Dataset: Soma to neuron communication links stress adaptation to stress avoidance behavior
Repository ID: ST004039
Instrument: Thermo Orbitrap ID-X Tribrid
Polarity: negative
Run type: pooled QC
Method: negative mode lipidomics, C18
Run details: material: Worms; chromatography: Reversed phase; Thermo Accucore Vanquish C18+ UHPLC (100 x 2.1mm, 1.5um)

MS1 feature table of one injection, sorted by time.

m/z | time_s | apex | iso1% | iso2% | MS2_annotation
314.080 | 39 | 6.9e5 | 16 | 33 |
265.148 | 39 | 5.6e5 | - | - |
305.023 | 44 | 1.3e6 | - | - |
387.026 | 44 | 6.6e5 | - | - |
338.124 | 45 | 1.5e6 | 18 | - | C16H20NO7-
303.085 | 45 | 1.3e6 | 15 | - |
278.103 | 45 | 9.3e5 | 18 | - |
319.133 | 45 | 8.3e5 | - | - |
277.123 | 45 | 8.3e5 | 12 | - |
351.203 | 47 | 4.6e5 | - | - |
361.180 | 50 | 5.1e5 | 20 | - |
299.026 | 51 | 4.1e6 | 4 | 12 |
457.161 | 51 | 1.4e6 | 25 | 5 |
300.026 | 51 | 7.8e5 | 12 | 11 |
358.993 | 59 | 5.7e5 | 23 | 23 |
309.171 | 59 | 4.9e5 | - | - | C17H25O5-
377.003 | 59 | 4.4e5 | 24 | 22 |
373.045 | 61 | 2.1e6 | - | - |
374.044 | 61 | 4.9e5 | - | - |
277.144 | 62 | 5.6e5 | 20 | - | C16H21O4-
317.139 | 62 | 4.3e5 | - | - |
265.148 | 64 | 1.8e6 | 14 | 6 |
434.266 | 65 | 1.2e6 | 28 | - |
293.070 | 67 | 2.4e6 | 9 | 10 |
374.244 | 67 | 1.9e6 | 26 | 3 |
293.176 | 67 | 1.8e6 | 18 | - |
261.149 | 68 | 8.4e5 | 15 | - | C16H21O3-
273.134 | 68 | 4.3e5 | 22 | - | C13H21O6-
473.218 | 71 | 8.6e7 | 28 | 5 |
367.089 | 71 | 2.6e6 | 23 | 18 |
459.202 | 71 | 1.3e6 | 30 | - |
449.173 | 71 | 9.8e5 | 26 | 30 |
433.012 | 71 | 9.4e5 | 24 | 19 |
887.421 | 71 | 5.6e5 | 46 | - |
445.199 | 73 | 2.9e6 | 21 | 4 | C21H34O8P-
309.119 | 73 | 8.7e5 | - | - |
473.195 | 73 | 6.2e5 | 30 | - |
473.200 | 73 | 4.6e5 | 41 | - |
448.174 | 74 | 5.4e5 | - | - |
436.247 | 77 | 7.4e5 | 20 | - | C20H39NO7P-
293.125 | 80 | 2.5e6 | 10 | 7 |
265.148 | 83 | 2.9e6 | 12 | 4 |
359.047 | 88 | 7.5e5 | - | - |
293.139 | 91 | 5.8e5 | 15 | - |
361.132 | 97 | 6.4e5 | 13 | 9 |
353.091 | 100 | 4.6e5 | 14 | 11 |
600.330 | 108 | 2.3e6 | 33 | 7 | C30H51NO9P-
441.107 | 108 | 6.3e5 | 24 | 16 |
498.262 | 111 | 1.9e6 | 29 | 5 | LPE 20:5, C25H42NO7P [M-H]-
269.212 | 112 | 5.8e5 | 19 | - | C16H29O3-
323.117 | 114 | 8.3e5 | 10 | 9 |
576.330 | 117 | 5.2e5 | 34 | - |
293.179 | 128 | 6.9e5 | 16 | - |
328.249 | 129 | 1.8e6 | 19 | - |
373.045 | 132 | 1.1e6 | - | - |
602.346 | 134 | 6.5e5 | 33 | - |
316.249 | 134 | 5.3e5 | 19 | - |
435.151 | 135 | 4.5e5 | 21 | 14 |
307.122 | 140 | 4.1e6 | 8 | 9 |
291.091 | 140 | 6.4e5 | 9 | 10 |
308.122 | 140 | 5.0e5 | 16 | - |
540.330 | 143 | 8.7e5 | 29 | 7 |
500.278 | 143 | 6.8e5 | 26 | - |
476.278 | 148 | 3.1e6 | 27 | 4 | LPE 18:2, C23H44NO7P [M-H]-
354.265 | 149 | 5.6e5 | 25 | - | C20H36NO4-
578.346 | 151 | 1.6e6 | 29 | 5 |
438.262 | 152 | 6.4e5 | 19 | - |
271.228 | 160 | 4.5e5 | 15 | - | C16H31O3-
342.265 | 164 | 5.9e6 | 21 | 2 |
404.280 | 166 | 9.1e5 | 28 | - | C24H38NO4-
464.278 | 167 | 2.4e6 | 27 | 4 |
299.259 | 169 | 1.2e6 | 23 | - |
502.293 | 170 | 9.6e5 | 30 | - | LPE 20:3, C25H46NO7P [M-H]-
799.008 | 170 | 4.9e5 | 21 | - |
566.346 | 172 | 3.1e6 | 33 | 6 | C27H53NO9P-
604.362 | 172 | 6.0e5 | 37 | - |
536.299 | 172 | 4.4e5 | 27 | - |
439.285 | 173 | 1.9e6 | 32 | 7 | C28H39O4-
435.151 | 173 | 1.4e6 | 19 | 12 |
301.166 | 176 | 1.4e7 | 11 | 7 |
361.187 | 176 | 6.6e6 | 10 | 6 | C17H29O8-
302.165 | 176 | 9.9e5 | 16 | 16 |
347.171 | 176 | 5.0e5 | 15 | - | C16H27O8-
380.280 | 178 | 8.5e5 | 22 | - | C22H38NO4-
473.282 | 181 | 1.7e6 | 31 | 6 |
464.278 | 181 | 1.6e6 | 23 | - |
435.275 | 184 | 1.4e6 | 29 | 3 | C25H39O6-
554.346 | 189 | 4.4e5 | 34 | - |
427.110 | 190 | 6.7e5 | 20 | 17 |
356.280 | 192 | 1.4e6 | 21 | - | C20H38NO4-
287.201 | 192 | 6.0e5 | 19 | - |
478.294 | 193 | 1.8e7 | 25 | 3 | C23H45NO7P-
374.291 | 193 | 1.5e6 | 21 | - | C20H40NO5-
314.270 | 193 | 1.3e6 | 23 | - | C18H36NO3-
560.297 | 193 | 4.4e5 | - | - |
275.201 | 196 | 2.4e6 | 18 | - |
441.203 | 196 | 1.5e6 | 23 | - |
587.406 | 198 | 1.1e7 | 30 | 5 |
580.362 | 198 | 4.2e6 | 32 | 6 |
452.278 | 198 | 2.6e6 | 20 | - | LPE 16:0, C21H44NO7P [M-H]-
586.399 | 198 | 7.7e5 | - | - |
299.201 | 201 | 1.1e6 | 21 | - |
478.293 | 207 | 6.2e6 | 25 | 4 |
485.337 | 207 | 3.3e6 | 24 | - |
475.327 | 208 | 3.2e6 | 27 | 4 |
506.288 | 208 | 2.8e6 | 28 | - | C24H45NO8P-
251.201 | 210 | 1.1e6 | 25 | - |
504.309 | 210 | 6.5e5 | 26 | - | LPE 20:2, C25H48NO7P [M-H]-
421.153 | 210 | 4.7e5 | 20 | - |
437.290 | 210 | 4.6e5 | - | - |
568.362 | 211 | 1.2e6 | 26 | - |
339.290 | 213 | 6.1e5 | 26 | - | C21H39O3-
509.170 | 213 | 5.7e5 | 32 | 16 |
255.196 | 213 | 4.6e5 | - | - |
301.204 | 216 | 4.6e5 | - | - |
301.217 | 218 | 1.2e8 | 21 | 2 |
466.293 | 218 | 5.2e6 | 20 | - | LPE 17:0, C22H46NO7P [M-H]-
257.227 | 218 | 3.1e6 | 20 | - |
383.220 | 218 | 2.7e6 | 29 | - |
603.441 | 218 | 1.4e6 | 51 | - | C40H59O4-
646.505 | 218 | 6.7e5 | 50 | - |
625.423 | 218 | 6.5e5 | 32 | - | C40H58NaO4-
937.514 | 218 | 5.3e5 | 53 | - |
404.301 | 219 | 2.6e6 | 27 | - | C21H42NO6-
312.254 | 219 | 1.9e6 | 23 | - | C18H34NO3-
344.280 | 219 | 6.5e5 | - | - | C19H38NO4-
301.226 | 219 | 6.0e5 | - | - |
297.243 | 221 | 1.0e6 | 21 | - | C18H33O3-
289.217 | 224 | 8.1e5 | 26 | - | C19H29O2-
370.296 | 224 | 6.7e5 | 27 | - |
413.290 | 224 | 6.1e5 | 28 | - |
299.259 | 224 | 5.6e5 | 23 | - |
695.311 | 225 | 1.4e7 | 38 | 8 |
381.337 | 225 | 6.4e5 | 28 | - |
698.286 | 225 | 4.8e5 | 36 | - |
277.217 | 227 | 1.3e7 | 19 | 2 |
341.269 | 227 | 4.4e6 | 23 | 3 | C20H37O4-
493.312 | 227 | 5.2e5 | - | - |
594.377 | 228 | 3.5e6 | 31 | 6 |
265.217 | 231 | 1.5e6 | 15 | - |
492.309 | 234 | 2.7e6 | 29 | 4 |
441.107 | 234 | 6.4e5 | 22 | 15 |
439.306 | 236 | 4.8e5 | 22 | - |
303.233 | 237 | 2.6e7 | 22 | 2 |
385.236 | 237 | 6.8e5 | 30 | - |
509.170 | 237 | 5.9e5 | 38 | 14 |
582.377 | 240 | 5.9e5 | 32 | - | LPC 18:0, C26H54NO7P [M+CH3COO]-
384.311 | 240 | 5.4e5 | 30 | - |
431.316 | 240 | 4.7e5 | 27 | - | C27H43O4-
253.217 | 242 | 7.4e6 | 16 | 2 |
401.290 | 245 | 1.0e6 | 19 | - | C22H41O6-
291.233 | 245 | 7.9e5 | 20 | - |
375.184 | 246 | 5.6e6 | 12 | 11 |
489.343 | 246 | 1.7e6 | 23 | - |
376.184 | 246 | 5.1e5 | 23 | 27 |
480.309 | 248 | 5.2e6 | 22 | 3 |
279.233 | 254 | 3.8e7 | 19 | 1 |
361.236 | 254 | 1.0e6 | 26 | - |
389.290 | 257 | 1.7e6 | 22 | - | C21H41O6-
478.330 | 259 | 9.8e5 | 26 | - |
422.350 | 262 | 3.0e6 | 25 | 4 |
415.306 | 262 | 1.2e6 | 29 | 6 | C23H43O6-
503.214 | 266 | 1.3e6 | 28 | 13 |
464.314 | 269 | 6.2e6 | 24 | - | C23H47NO6P-
396.218 | 269 | 1.9e6 | 25 | - |
305.248 | 271 | 2.5e7 | 21 | 2 |
387.251 | 271 | 6.8e5 | 25 | - |
466.330 | 275 | 3.9e6 | 25 | - |
494.325 | 275 | 5.3e5 | 27 | - | C24H49NO7P-
267.233 | 277 | 4.4e7 | 18 | 2 |
351.233 | 277 | 2.0e6 | 25 | - |
349.236 | 277 | 1.3e6 | 22 | - | C19H34NaO4-
449.203 | 278 | 5.3e5 | 25 | 14 |
313.078 | 281 | 5.0e5 | - | - |
293.248 | 283 | 9.8e5 | 19 | - | C19H33O2-
423.384 | 283 | 4.3e5 | 33 | - |
495.172 | 286 | 8.1e5 | - | - |
255.233 | 292 | 1.8e8 | 17 | 1 |
337.236 | 292 | 3.2e6 | 18 | - |
511.473 | 292 | 1.1e6 | 46 | - | C32H63O4-
331.140 | 292 | 5.0e5 | 14 | - | C15H23O8-
273.098 | 292 | 4.8e5 | - | - | C12H17O7-
255.224 | 294 | 1.3e6 | - | - |
255.222 | 294 | 4.6e5 | - | - |
281.248 | 298 | 9.5e7 | 19 | 2 |
363.251 | 298 | 2.2e6 | 23 | - | C20H36NaO4-
563.504 | 298 | 5.4e5 | - | - | C36H67O4-
295.264 | 298 | 4.5e5 | - | - |
429.322 | 303 | 7.8e5 | 27 | - | C24H45O6-
508.340 | 307 | 8.7e5 | 23 | - | LPE 20:0, C25H52NO7P [M-H]-
307.264 | 313 | 4.5e6 | 21 | 2 |
383.353 | 313 | 5.5e5 | 28 | - |
269.249 | 320 | 1.4e7 | 17 | 1 |
351.251 | 320 | 4.7e5 | 18 | - | C19H36NaO4-
417.322 | 323 | 1.5e7 | 24 | 3 | C23H45O6-
896.565 | 330 | 5.1e5 | 54 | - |
269.248 | 332 | 6.3e6 | 17 | 1 |
295.264 | 335 | 4.1e6 | 21 | - |
813.470 | 336 | 4.7e5 | 50 | - | PG 40:10, C46H71O10P [M-H]-
355.321 | 342 | 6.6e5 | 23 | - | C22H43O3-
522.356 | 345 | 4.2e5 | - | - | LPE 21:0, C26H54NO7P [M-H]-
295.264 | 350 | 5.1e7 | 19 | 2 |
377.267 | 350 | 1.6e6 | 26 | - | C21H38NaO4-
797.439 | 351 | 5.6e5 | 61 | - |
870.527 | 359 | 1.2e6 | 51 | 16 |
753.449 | 361 | 1.4e6 | 56 | 14 | *OCC(COP(=O)(O)OC)O* with * = 2 chains, 40:10 in total, C44H67O8P [M-H]-
443.247 | 364 | 2.4e7 | 22 | 9 |
858.528 | 365 | 4.2e6 | 53 | 16 | PC 38:9, C46H74NO8P [M+CH3COO]-
283.272 | 374 | 1.1e6 | 17 | - |
283.264 | 376 | 1.8e8 | 19 | 2 |
365.267 | 376 | 4.4e6 | 21 | 3 |
567.535 | 376 | 1.8e6 | 49 | 10 | C36H71O4-
447.270 | 376 | 4.4e5 | 25 | - |
283.254 | 377 | 1.5e6 | - | - |
283.256 | 377 | 1.5e6 | - | - |
401.327 | 377 | 1.1e6 | 31 | - |
589.517 | 377 | 4.7e5 | 29 | - | C36H70NaO4-
283.251 | 377 | 4.5e5 | 20 | - |
309.280 | 379 | 3.2e6 | 22 | 2 |
846.527 | 382 | 4.6e5 | 56 | 17 | PC 37:8, C45H74NO8P [M+CH3COO]-
834.528 | 388 | 1.0e6 | 54 | 15 | PC 36:7, C44H74NO8P [M+CH3COO]-
409.368 | 389 | 2.2e6 | 27 | 4 |
755.465 | 396 | 4.2e5 | - | - |
884.543 | 397 | 2.5e7 | 55 | 17 | PC 40:10, C48H76NO8P [M+CH3COO]-
538.411 | 402 | 5.6e6 | 33 | 6 |
564.344 | 408 | 4.4e6 | 36 | 7 |
346.177 | 408 | 1.7e6 | 21 | - |
517.266 | 408 | 8.7e5 | 32 | 11 |
297.280 | 412 | 2.0e6 | 20 | - |
872.543 | 414 | 9.8e5 | 50 | 17 | PC 39:9, C47H76NO8P [M+CH3COO]-
441.358 | 420 | 7.3e5 | 27 | - |
782.476 | 421 | 1.3e6 | 51 | 13 | PE 40:10, C45H70NO8P [M-H]-
860.543 | 423 | 1.0e7 | 53 | 16 | PC 38:8, C46H76NO8P [M+CH3COO]-
822.528 | 424 | 9.0e5 | 54 | 16 | PC 35:6, C43H74NO8P [M+CH3COO]-
297.280 | 429 | 3.2e6 | 19 | - |
848.543 | 432 | 1.4e6 | 50 | 17 | PC 37:7, C45H76NO8P [M+CH3COO]-
563.235 | 432 | 8.7e5 | 36 | 11 | C25H30F3N8O4-
731.465 | 432 | 4.5e5 | 57 | 14 | C42H68O8P-
383.353 | 434 | 1.3e6 | 29 | 4 | C24H47O3-
425.363 | 435 | 8.5e6 | 27 | 4 | C26H49O4-
886.559 | 438 | 1.1e7 | 56 | 17 | PC 40:9, C48H78NO8P [M+CH3COO]-
259.118 | 438 | 6.5e5 | - | - | C12H19O6-
798.528 | 444 | 6.2e5 | 51 | 14 | PC 33:4, C41H74NO8P [M+CH3COO]-
881.517 | 446 | 2.8e6 | 53 | 15 |
810.528 | 447 | 3.1e6 | 50 | 13 | PC 34:5, C42H74NO8P [M+CH3COO]-
409.311 | 450 | 2.8e6 | 32 | 4 |
758.476 | 450 | 1.1e6 | 52 | 12 | PE 38:8, C43H70NO8P [M-H]-
323.295 | 452 | 7.2e5 | 27 | - |
874.559 | 456 | 5.9e5 | 65 | 17 | PC 39:8, C47H78NO8P [M+CH3COO]-
836.543 | 458 | 3.5e6 | 49 | 14 | PC 36:6, C44H76NO8P [M+CH3COO]-
886.559 | 460 | 9.7e6 | 55 | 17 | PC 40:9, C48H78NO8P [M+CH3COO]-
784.491 | 467 | 1.3e6 | 53 | 14 | PE 40:9, C45H72NO8P [M-H]-
793.501 | 470 | 5.6e5 | 46 | - | PG 38:6, C44H75O10P [M-H]-
708.460 | 476 | 5.7e5 | 46 | - | PE 34:5, C39H68NO8P [M-H]-
862.559 | 481 | 1.3e7 | 53 | 16 | PC 38:7, C46H78NO8P [M+CH3COO]-
888.574 | 482 | 1.0e6 | 50 | 15 | PC 40:8, C48H80NO8P [M+CH3COO]-
824.544 | 487 | 8.9e6 | 51 | 15 | PC 35:5, C43H76NO8P [M+CH3COO]-
820.512 | 488 | 7.2e5 | 51 | 16 | C45H75NO10P-
337.311 | 488 | 6.1e5 | 26 | - |
397.368 | 488 | 4.5e5 | 28 | - | C25H49O3-
311.295 | 490 | 8.7e6 | 21 | 2 | C20H39O2-
812.544 | 490 | 1.3e6 | 45 | 14 |
437.400 | 495 | 1.4e6 | 29 | 6 |
869.517 | 495 | 5.7e5 | 52 | 17 | PI 37:5, C46H79O13P [M-H]-
382.332 | 498 | 5.5e5 | 24 | - | C23H44NO3-
788.522 | 502 | 5.6e5 | 52 | 14 | C45H75NO8P-
750.507 | 505 | 4.6e5 | 44 | - | C42H74NO8P [M-H]-
888.574 | 510 | 9.1e6 | 56 | 17 | PC 40:8, C48H80NO8P [M+CH3COO]-
733.481 | 510 | 1.2e6 | 50 | 11 | C42H70O8P-
760.491 | 514 | 1.6e6 | 47 | 12 | PE 38:7, C43H72NO8P [M-H]-
566.442 | 516 | 3.2e6 | 37 | 7 |
800.544 | 517 | 1.7e6 | 47 | 13 | PC 33:3, C41H76NO8P [M+CH3COO]-
895.532 | 517 | 9.3e5 | 57 | 18 | PI 39:6, C48H81O13P [M-H]-
722.476 | 519 | 1.2e6 | 47 | 10 | PE 35:5, C40H70NO8P [M-H]-
812.544 | 520 | 6.9e5 | 45 | 13 | PC 34:4, C42H76NO8P [M+CH3COO]-
808.512 | 523 | 6.9e5 | 46 | 11 |
710.475 | 523 | 5.1e5 | 40 | 10 |
838.559 | 525 | 2.5e6 | 52 | 15 | PC 36:5, C44H78NO8P [M+CH3COO]-
864.574 | 528 | 3.8e6 | 53 | 16 | PC 38:6, C46H80NO8P [M+CH3COO]-
850.559 | 531 | 1.4e7 | 53 | 16 | PC 37:6, C45H78NO8P [M+CH3COO]-
888.574 | 536 | 8.9e5 | 61 | 17 | PC 40:8, C48H80NO8P [M+CH3COO]-
788.544 | 539 | 1.8e6 | 45 | 13 | PC 32:2, C40H76NO8P [M+CH3COO]-
876.574 | 539 | 5.6e5 | 57 | 17 | PC 39:7, C47H80NO8P [M+CH3COO]-
786.507 | 545 | 8.4e5 | 52 | 14 | PE 40:8, C45H74NO8P [M-H]-
826.559 | 548 | 2.8e6 | 49 | 19 |
748.491 | 549 | 5.0e5 | 43 | 12 | PE 37:6, C42H72NO8P [M-H]-
814.559 | 551 | 2.5e6 | 47 | 14 | PC 34:3, C42H78NO8P [M+CH3COO]-
698.476 | 551 | 6.1e5 | 37 | - | PE 33:3, C38H70NO8P [M-H]-
776.544 | 552 | 7.9e5 | 51 | 13 |
883.532 | 554 | 6.0e6 | 55 | 16 |
776.522 | 554 | 6.1e5 | 45 | 11 | C44H76NO8P [M-H]-
627.520 | 554 | 5.0e5 | 39 | - |
453.394 | 555 | 1.4e6 | 32 | 5 | C28H53O4-
710.476 | 555 | 4.8e5 | 39 | - |
325.311 | 559 | 5.0e6 | 22 | 2 |
736.491 | 559 | 5.2e5 | 53 | - | PE 36:5, C41H72NO8P [M-H]-
629.536 | 560 | 5.8e6 | 40 | 9 |
788.543 | 560 | 7.7e5 | 45 | - | PC 32:2, C40H76NO8P [M+CH3COO]-
890.590 | 562 | 2.0e6 | 59 | 18 | PC 40:7, C48H82NO8P [M+CH3COO]-
826.559 | 565 | 3.1e6 | 54 | 15 |
838.559 | 566 | 3.4e6 | 52 | - | PC 36:5, C44H78NO8P [M+CH3COO]-
748.491 | 568 | 1.6e6 | 47 | 13 | PE 37:6, C42H72NO8P [M-H]-
864.575 | 571 | 2.4e7 | 53 | 16 | PC 38:6, C46H80NO8P [M+CH3COO]-
686.476 | 574 | 8.5e5 | 40 | 10 |
840.575 | 580 | 4.1e6 | 54 | 14 |
740.546 | 581 | 5.9e6 | 43 | 11 |
798.528 | 581 | 5.2e5 | 52 | - |
764.543 | 581 | 4.2e5 | 46 | - | PC 30:0, C38H76NO8P [M+CH3COO]-
802.559 | 583 | 3.6e6 | 48 | 14 | PC 33:2, C41H78NO8P [M+CH3COO]-
852.574 | 583 | 3.3e6 | 57 | 18 | PC 37:5, C45H80NO8P [M+CH3COO]-
776.544 | 589 | 7.6e5 | 48 | 11 | PC 31:1, C39H76NO8P [M+CH3COO]-
712.491 | 589 | 5.2e5 | 43 | - | PE 34:3, C39H72NO8P [M-H]-
674.476 | 592 | 4.9e5 | 39 | - | PE 31:1, C36H70NO8P [M-H]-
890.590 | 595 | 2.7e6 | 59 | 18 | PC 40:7, C48H82NO8P [M+CH3COO]-
790.538 | 595 | 1.7e6 | 47 | 14 | C45H77NO8P-
724.491 | 603 | 8.7e5 | 47 | 13 | PE 35:4, C40H72NO8P [M-H]-
814.559 | 603 | 7.8e5 | 48 | 16 | PC 34:3, C42H78NO8P [M+CH3COO]-
736.491 | 604 | 8.5e6 | 47 | 11 |
802.559 | 604 | 3.1e6 | 53 | 13 | PC 33:2, C41H78NO8P [M+CH3COO]-
822.528 | 606 | 1.3e6 | 53 | 12 | C45H77NO10P-
585.329 | 609 | 2.3e7 | 39 | 10 |
840.574 | 609 | 4.1e6 | 49 | 15 |
762.507 | 610 | 1.5e7 | 48 | 12 |
852.575 | 615 | 5.9e6 | 54 | 16 | PC 37:5, C45H80NO8P [M+CH3COO]-
719.489 | 616 | 7.5e6 | 48 | 13 |
828.575 | 618 | 2.2e6 | 48 | 14 | PC 35:3, C43H80NO8P [M+CH3COO]-
750.507 | 621 | 6.4e5 | 51 | 14 | PE 37:5, C42H74NO8P [M-H]-
659.546 | 621 | 4.9e5 | 45 | - |
700.491 | 622 | 1.6e6 | 45 | 10 | PE 33:2, C38H72NO8P [M-H]-
866.590 | 625 | 7.8e6 | 54 | 16 | PC 38:5, C46H82NO8P [M+CH3COO]-
313.078 | 625 | 5.7e5 | - | - |
738.507 | 627 | 6.2e5 | 46 | 14 | PE 36:4, C41H74NO8P [M-H]-
674.476 | 630 | 1.1e6 | 38 | 9 | PE 31:1, C36H70NO8P [M-H]-
339.326 | 635 | 7.7e6 | 22 | 3 |
828.575 | 636 | 9.6e6 | 52 | 14 |
790.559 | 636 | 2.6e6 | 48 | 12 | PC 32:1, C40H78NO8P [M+CH3COO]-
852.574 | 636 | 1.3e6 | 61 | - | PC 37:5, C45H80NO8P [M+CH3COO]-
796.652 | 639 | 3.0e6 | 49 | 12 |
712.491 | 644 | 2.2e6 | 46 | 12 | PE 34:3, C39H72NO8P [M-H]-
700.491 | 645 | 1.5e6 | 42 | 9 | PE 33:2, C38H72NO8P [M-H]-
738.507 | 648 | 2.9e6 | 47 | 12 | PE 36:4, C41H74NO8P [M-H]-
816.575 | 650 | 3.6e6 | 49 | 13 | PC 34:2, C42H80NO8P [M+CH3COO]-
892.606 | 651 | 9.7e5 | 59 | 18 | PC 40:6, C48H84NO8P [M+CH3COO]-
773.533 | 651 | 7.7e5 | 50 | 13 | PG 36:2, C42H79O10P [M-H]-
750.507 | 654 | 1.3e7 | 46 | 13 |
726.507 | 657 | 6.2e5 | 45 | 11 | PE 35:3, C40H74NO8P [M-H]-
840.575 | 657 | 4.3e5 | 59 | 14 |
866.590 | 661 | 3.4e6 | 59 | 17 | PC 38:5, C46H82NO8P [M+CH3COO]-
695.489 | 661 | 7.5e5 | 52 | 14 |
754.538 | 664 | 5.3e5 | 41 | - | C42H78NO8P [M-H]-
878.590 | 665 | 1.3e7 | 53 | 16 | PC 39:6, C47H82NO8P [M+CH3COO]-
806.533 | 665 | 6.9e5 | 57 | 15 |
764.522 | 667 | 2.2e6 | 46 | 13 | PE 38:5, C43H76NO8P [M-H]-
854.590 | 674 | 3.1e6 | 53 | 15 | PC 37:4, C45H82NO8P [M+CH3COO]-
774.528 | 674 | 5.4e5 | 49 | - |
816.575 | 676 | 2.5e6 | 48 | 12 | PC 34:2, C42H80NO8P [M+CH3COO]-
800.543 | 676 | 8.9e5 | 48 | 12 |
750.507 | 679 | 6.1e6 | 47 | 11 | PE 37:5, C42H74NO8P [M-H]-
726.507 | 679 | 1.9e6 | 45 | 10 | PE 35:3, C40H74NO8P [M-H]-
776.522 | 679 | 7.6e5 | 52 | 12 | PE 39:6, C44H76NO8P [M-H]-
688.492 | 680 | 2.8e6 | 43 | 10 |
842.590 | 682 | 1.1e7 | 51 | 15 |
721.504 | 683 | 1.5e6 | 48 | 14 |
804.575 | 685 | 2.9e6 | 46 | 13 |
804.553 | 691 | 7.5e5 | 56 | 16 | C46H80NO8P [M-H]-
714.507 | 693 | 2.1e6 | 42 | 10 | PE 34:2, C39H74NO8P [M-H]-
816.575 | 694 | 8.1e6 | 50 | 14 | PC 34:2, C42H80NO8P [M+CH3COO]-
726.507 | 694 | 1.8e6 | 48 | 12 |
738.507 | 699 | 1.3e6 | 46 | 12 | PE 36:4, C41H74NO8P [M-H]-
830.591 | 700 | 1.1e6 | 50 | 15 | PC 35:2, C43H82NO8P [M+CH3COO]-
764.523 | 703 | 1.7e6 | 44 | 13 | PE 38:5, C43H76NO8P [M-H]-
657.567 | 705 | 1.6e7 | 44 | 10 |
854.590 | 705 | 2.1e6 | 61 | 15 | PC 37:4, C45H82NO8P [M+CH3COO]-
776.522 | 706 | 2.1e6 | 50 | 14 |
892.606 | 708 | 8.1e5 | 51 | 15 | PC 40:6, C48H84NO8P [M+CH3COO]-
768.554 | 708 | 5.9e5 | 47 | 14 | C43H80NO8P [M-H]-
671.546 | 709 | 1.8e7 | 44 | 10 |
811.619 | 711 | 1.2e7 | 46 | 12 |
866.590 | 711 | 2.2e6 | 55 | - | PC 38:5, C46H82NO8P [M+CH3COO]-
810.612 | 712 | 7.2e5 | - | - |
752.523 | 714 | 1.7e6 | 49 | 14 | PE 37:4, C42H76NO8P [M-H]-
721.504 | 715 | 1.7e6 | 53 | 14 |
353.342 | 717 | 3.2e6 | 25 | 2 |
726.507 | 720 | 9.9e5 | 43 | 10 |
788.544 | 720 | 4.7e5 | 44 | - |
714.507 | 721 | 4.4e6 | 45 | 10 | PE 34:2, C39H74NO8P [M-H]-
868.606 | 721 | 4.4e6 | 55 | 16 | PC 38:4, C46H84NO8P [M+CH3COO]-
676.491 | 721 | 1.2e6 | 39 | 11 | PE 31:0, C36H72NO8P [M-H]-
740.523 | 725 | 8.7e6 | 45 | 12 | PE 36:3, C41H76NO8P [M-H]-
880.606 | 725 | 2.7e6 | 55 | 17 | PC 39:5, C47H84NO8P [M+CH3COO]-
702.507 | 728 | 2.0e6 | 42 | 10 |
582.510 | 729 | 1.1e6 | 37 | 8 | C35H68NO5-
792.575 | 729 | 6.7e5 | 46 | 13 | PC 32:0, C40H80NO8P [M+CH3COO]-
804.575 | 735 | 1.2e6 | 48 | 14 |
714.507 | 740 | 4.0e6 | 41 | 11 |
830.591 | 743 | 1.5e7 | 49 | 15 | PC 35:2, C43H82NO8P [M+CH3COO]-
671.546 | 744 | 6.2e6 | 44 | 11 |
728.523 | 744 | 4.4e5 | 47 | 10 | PE 35:2, C40H76NO8P [M-H]-
734.512 | 749 | 7.8e5 | 46 | 12 |
752.523 | 750 | 2.0e6 | 48 | 9 |
